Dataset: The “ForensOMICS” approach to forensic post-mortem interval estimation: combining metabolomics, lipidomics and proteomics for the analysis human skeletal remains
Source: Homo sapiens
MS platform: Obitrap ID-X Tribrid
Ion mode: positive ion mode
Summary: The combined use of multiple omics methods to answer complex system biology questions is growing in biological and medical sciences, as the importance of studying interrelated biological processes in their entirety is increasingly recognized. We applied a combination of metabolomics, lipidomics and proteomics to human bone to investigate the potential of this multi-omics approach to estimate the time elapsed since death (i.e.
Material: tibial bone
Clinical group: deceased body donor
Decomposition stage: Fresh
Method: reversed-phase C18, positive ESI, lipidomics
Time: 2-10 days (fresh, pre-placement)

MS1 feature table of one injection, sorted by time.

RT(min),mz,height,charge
10.87,965.781,1.0e6,1
10.87,955.737,7.2e5,1
10.87,968.828,6.4e5,-
10.89,988.855,2.7e6,-
10.89,1140.820,1.8e6,-
10.89,601.520,1.6e6,1
10.89,930.813,1.1e6,-
10.89,902.782,1.1e6,1
10.89,951.843,7.7e5,-
10.90,874.787,1.2e6,1
10.90,627.438,9.7e5,-
10.90,551.505,6.7e5,-
10.90,580.932,6.2e5,-
10.91,949.855,6.9e5,-
10.93,695.148,7.1e5,-
10.93,900.804,7.0e5,-
10.94,602.444,1.9e6,-
10.94,558.418,1.4e6,-
10.94,950.837,1.3e6,-
10.94,616.961,1.1e6,-
10.94,493.986,9.0e5,-
10.94,680.808,7.8e5,-
10.94,452.359,7.1e5,-
10.94,863.538,7.1e5,-
10.94,741.678,6.5e5,-
10.94,727.528,6.4e5,-
10.95,713.650,1.3e6,-
10.97,712.646,2.9e6,-
10.97,857.707,9.3e5,1
10.98,873.715,7.2e5,1
11.00,922.810,3.9e6,1
11.00,896.791,3.6e6,1
11.00,894.773,2.9e6,1
11.00,856.703,2.0e6,-
11.00,743.617,1.3e6,1
11.00,874.758,7.2e5,-
11.01,769.633,2.1e6,1
11.01,794.715,1.2e6,-
11.04,838.750,3.3e6,1
11.04,876.663,2.9e6,-
11.04,869.721,2.7e6,1
11.04,1140.820,2.5e6,-
11.04,1184.847,2.4e6,-
11.04,908.735,2.0e6,1
11.04,700.558,1.5e6,-
11.04,884.729,9.9e5,-
11.04,789.614,9.7e5,-
11.04,703.540,9.4e5,-
11.04,685.567,8.1e5,-
11.04,1142.827,7.5e5,-
11.07,795.648,2.3e6,1
11.07,552.687,1.1e6,-
11.08,906.813,1.2e6,1
11.08,972.859,8.1e5,-
11.08,933.833,7.9e5,-
11.08,970.842,7.9e5,-
11.09,948.823,2.4e6,1
11.09,539.051,1.5e6,-
11.09,602.945,6.8e5,-
11.11,845.742,3.8e6,1
11.11,821.664,2.1e6,1
11.11,534.054,1.9e6,-
11.11,567.029,1.2e6,-
11.11,483.880,1.1e6,-
11.11,900.773,1.1e6,-
11.12,908.791,3.4e6,-
11.12,906.775,2.5e6,1
11.12,932.790,2.4e6,1
11.12,882.774,1.1e6,-
11.12,452.396,9.1e5,-
11.16,598.087,1.2e6,-
11.17,915.765,1.1e6,-
11.18,1002.871,1.3e6,1
11.18,932.829,1.2e6,-
11.19,941.779,3.6e6,1
11.19,1168.851,3.5e6,1
11.19,557.916,2.8e6,-
11.19,702.538,2.8e6,1
11.19,974.839,2.3e6,1
11.19,976.853,2.2e6,1
11.19,744.584,1.7e6,-
11.19,1009.746,1.6e6,1
11.19,990.870,1.5e6,1
11.19,1141.823,1.4e6,-
11.19,1053.771,1.4e6,1
11.19,651.457,1.4e6,-
11.19,519.378,1.3e6,-
11.19,597.752,1.2e6,-
11.19,537.678,1.1e6,-
11.19,834.615,9.8e5,-
11.19,612.505,9.0e5,-
11.19,510.035,8.9e5,-
11.19,780.706,8.6e5,-
11.19,628.464,8.0e5,-
11.19,672.527,7.6e5,-
11.19,967.796,7.6e5,-
11.19,496.386,7.2e5,-
11.19,989.679,6.9e5,-
11.19,862.673,6.9e5,-
11.19,942.818,6.7e5,-
11.19,701.562,6.3e5,-
11.20,563.404,2.0e6,-
11.20,924.141,1.7e6,1
11.20,753.473,1.3e6,1
11.20,847.679,1.1e6,1
11.20,909.624,9.9e5,2
11.20,968.167,9.4e5,-
11.21,922.757,3.4e6,-
11.21,607.431,1.8e6,-
11.21,622.106,1.6e6,-
11.21,752.677,1.6e6,1
11.21,612.762,1.0e6,-
11.21,978.866,9.0e5,1
11.21,536.405,8.0e5,-
11.21,469.864,6.3e5,-
11.24,651.123,1.0e6,-
11.24,873.695,8.8e5,-
11.24,508.327,7.6e5,-
11.25,666.133,1.1e6,-
11.25,519.713,7.7e5,-
11.25,778.693,1.9e6,1
11.25,879.785,7.5e5,1
11.26,894.755,3.4e6,-
11.26,478.976,7.3e5,-
11.26,642.113,7.3e5,-
11.27,896.767,1.7e6,-
11.29,858.719,1.7e6,1
11.29,878.781,9.9e5,-
11.29,806.723,9.5e5,-
11.30,804.709,2.1e6,1
11.30,832.739,1.1e6,-
11.30,899.711,7.6e5,-
11.30,887.752,7.1e5,-
11.33,922.779,1.6e6,-
11.33,923.845,9.9e5,-
11.33,493.652,8.1e5,-
11.34,925.783,2.7e6,1
11.34,577.745,2.0e6,-
11.34,553.726,1.5e6,-
11.34,638.974,1.5e6,-
11.34,583.077,1.3e6,-
11.34,830.724,1.2e6,1
11.34,636.447,1.2e6,-
11.34,607.765,1.1e6,-
11.34,612.428,1.1e6,-
11.34,951.802,1.0e6,1
11.34,622.441,9.9e5,-
11.34,708.513,7.5e5,-
11.34,858.756,7.5e5,1
11.34,950.799,7.4e5,-
11.34,974.876,6.6e5,1
11.34,611.389,6.2e5,-
11.35,579.929,3.8e6,-
11.35,625.730,6.6e5,-
11.36,523.337,6.6e5,3
11.38,948.790,6.2e5,-
11.40,656.788,6.8e5,-
11.42,912.763,3.1e6,1
11.42,938.781,2.4e6,1
11.42,524.710,1.3e6,-
11.42,889.690,9.5e5,1
11.42,856.740,8.4e5,1
11.42,915.705,7.5e5,1
11.42,599.883,6.9e5,-
11.43,745.633,9.4e5,-
11.44,934.807,1.0e6,1
11.44,932.790,9.4e5,-
11.46,898.756,2.8e6,-
11.47,866.781,2.8e6,1
11.48,923.769,3.1e6,1
11.49,871.739,7.3e5,-
11.50,890.781,3.7e6,-
11.50,916.797,3.3e6,1
11.50,593.089,1.2e6,-
11.50,858.719,8.7e5,-
11.50,868.788,6.7e5,-
11.51,839.652,7.2e5,-
11.55,596.714,8.0e5,-
11.55,938.837,6.4e5,-
11.58,554.394,7.5e5,-
11.59,886.786,1.1e6,1
11.59,865.669,8.5e5,-
11.59,778.766,8.1e5,-
11.60,505.391,3.2e6,-
11.60,568.401,1.4e6,-
11.60,901.797,1.1e6,-
11.60,651.791,7.2e5,-
11.61,534.388,9.5e5,-
11.61,594.948,7.1e5,-
11.63,804.781,1.1e6,1
11.63,628.501,7.8e5,-
11.63,990.181,7.7e5,-
11.63,952.819,6.6e5,1
11.63,845.089,6.3e5,-
11.63,912.802,6.2e5,-
11.63,512.417,3.8e6,1
11.63,556.443,3.5e6,1
11.63,816.642,3.4e6,-
11.63,1125.828,3.3e6,1
11.63,964.715,3.3e6,1
